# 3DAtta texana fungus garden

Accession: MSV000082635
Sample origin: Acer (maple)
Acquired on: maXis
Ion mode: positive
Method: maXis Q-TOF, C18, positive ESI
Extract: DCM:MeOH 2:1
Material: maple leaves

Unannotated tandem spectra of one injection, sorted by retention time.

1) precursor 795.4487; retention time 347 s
97.030 : 2
165.092 : 3
187.136 : 3
267.144 : 3
282.179 : 4
292.203 : 2
293.214 : 3
313.269 : 5
353.224 : 2
439.190 : 3
449.308 : 3
485.165 : 3
485.244 : 7
501.226 : 10
524.217 : 3
533.279 : 7
551.286 : 6
551.505 : 2
552.278 : 3
625.342 : 3
697.376 : 3
709.350 : 6
734.338 : 6
735.334 : 3
736.326 : 4
791.403 : 3
793.434 : 75
795.449 : 100

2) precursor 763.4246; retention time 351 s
134.100 : 3
150.104 : 3
163.112 : 3
183.114 : 4
189.052 : 3
227.157 : 3
235.064 : 3
275.173 : 4
275.199 : 4
278.068 : 3
297.055 : 3
311.262 : 3
319.233 : 4
329.181 : 3
333.200 : 5
351.190 : 3
391.243 : 4
392.245 : 8
453.210 : 10
454.217 : 4
455.308 : 3
533.267 : 3
551.277 : 6
573.484 : 4
575.495 : 7
665.353 : 3
761.394 : 6
763.423 : 100

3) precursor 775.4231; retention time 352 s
109.030 : 1
129.073 : 1
175.111 : 1
190.109 : 1
207.138 : 1
240.177 : 1
267.164 : 1
270.176 : 1
275.202 : 1
281.173 : 1
282.179 : 1
292.206 : 1
293.205 : 1
331.187 : 2
333.203 : 2
334.201 : 1
371.162 : 1
439.192 : 1
465.205 : 9
466.213 : 4
467.200 : 1
541.347 : 1
551.282 : 5
552.285 : 1
554.279 : 1
677.320 : 1
693.328 : 1
775.425 : 100

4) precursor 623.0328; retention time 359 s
287.944 : 3
289.943 : 7
290.926 : 4
292.926 : 4
331.954 : 9
351.959 : 7
353.959 : 4
373.964 : 4
393.970 : 19
395.964 : 5
413.975 : 11
415.973 : 11
455.986 : 13
457.982 : 6
475.994 : 19
477.989 : 32
478.985 : 5
540.005 : 86
541.006 : 12
558.015 : 29
623.031 : 100

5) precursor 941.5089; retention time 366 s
147.116 : 2
193.121 : 2
261.215 : 1
262.225 : 1
267.162 : 5
268.161 : 3
269.167 : 3
313.274 : 2
319.222 : 3
320.223 : 1
335.258 : 7
336.259 : 4
337.279 : 2
353.206 : 3
527.377 : 2
528.379 : 3
545.376 : 1
546.386 : 4
556.201 : 3
629.225 : 9
630.232 : 2
631.232 : 2
661.253 : 2
663.279 : 2
681.341 : 5
682.342 : 1
939.539 : 3
941.508 : 100

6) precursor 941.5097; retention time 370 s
189.120 : 2
261.218 : 2
262.228 : 3
267.155 : 8
268.160 : 6
335.259 : 7
336.266 : 3
527.363 : 3
528.375 : 3
529.386 : 4
545.392 : 3
546.383 : 4
547.388 : 2
556.194 : 9
557.192 : 3
574.205 : 3
629.222 : 8
630.228 : 4
631.231 : 6
661.257 : 5
662.250 : 2
663.289 : 7
664.269 : 2
681.337 : 2
779.438 : 2
867.453 : 2
939.549 : 5
941.508 : 100

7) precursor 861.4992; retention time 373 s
136.064 : 7
158.977 : 6
189.089 : 7
193.122 : 6
230.029 : 6
267.160 : 25
283.012 : 6
283.153 : 17
293.053 : 6
297.159 : 6
313.275 : 33
317.195 : 6
367.169 : 7
373.238 : 10
453.214 : 8
505.388 : 14
521.385 : 15
545.342 : 6
551.282 : 19
567.322 : 7
569.313 : 7
603.364 : 6
609.275 : 7
622.040 : 8
857.449 : 14
858.468 : 11
859.478 : 92
861.496 : 100

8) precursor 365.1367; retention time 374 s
95.084 : 5
95.111 : 5
97.064 : 7
105.036 : 3
105.067 : 3
106.064 : 4
107.083 : 3
109.061 : 5
111.057 : 4
111.085 : 4
128.064 : 3
149.096 : 4
157.103 : 4
159.121 : 4
164.084 : 3
165.126 : 3
191.038 : 3
201.046 : 4
226.987 : 4
238.244 : 4
247.074 : 3
254.138 : 3
259.193 : 3
305.246 : 4
347.259 : 10
357.160 : 3
363.155 : 3
365.135 : 100

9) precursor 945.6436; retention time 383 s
189.165 : 3
229.140 : 3
335.264 : 3
483.380 : 100
484.382 : 33
485.384 : 7
632.226 : 2
855.586 : 3
873.603 : 5
874.604 : 4
891.607 : 8
892.607 : 6
893.614 : 2
909.627 : 9
910.631 : 8
911.630 : 4
927.638 : 10
928.639 : 8
929.641 : 2
943.522 : 6
943.612 : 3
945.637 : 18

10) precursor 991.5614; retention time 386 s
119.091 : 2
131.092 : 2
149.060 : 2
163.058 : 3
259.208 : 2
267.167 : 2
333.199 : 2
406.681 : 2
423.308 : 2
477.282 : 3
488.198 : 2
491.365 : 2
513.349 : 2
515.325 : 3
570.233 : 3
595.387 : 2
609.449 : 4
610.464 : 5
611.456 : 3
697.333 : 5
744.434 : 3
770.362 : 2
958.533 : 2
987.573 : 3
988.570 : 4
988.631 : 2
989.545 : 6
991.560 : 100

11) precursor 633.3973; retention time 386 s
107.084 : 15
119.088 : 23
121.099 : 13
145.102 : 18
147.116 : 26
149.131 : 15
157.098 : 20
171.116 : 13
175.149 : 21
177.058 : 13
178.170 : 13
179.081 : 13
181.121 : 16
183.117 : 18
185.130 : 24
189.161 : 19
191.139 : 19
197.134 : 14
215.141 : 13
241.157 : 13
265.161 : 13
283.153 : 16
317.211 : 13
323.187 : 18
333.201 : 22
371.232 : 13
389.229 : 15
633.399 : 100

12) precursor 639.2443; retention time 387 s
438.208 : 11
462.206 : 22
463.216 : 22
466.202 : 51
467.205 : 17
474.203 : 27
479.212 : 15
489.193 : 34
490.198 : 27
491.207 : 58
492.211 : 21
506.231 : 14
507.233 : 17
517.218 : 31
518.227 : 9
535.200 : 31
536.197 : 19
537.212 : 9
549.212 : 39
550.218 : 83
551.222 : 26
552.244 : 15
562.213 : 17
563.229 : 25
579.223 : 10
622.241 : 100
623.244 : 44
624.245 : 13
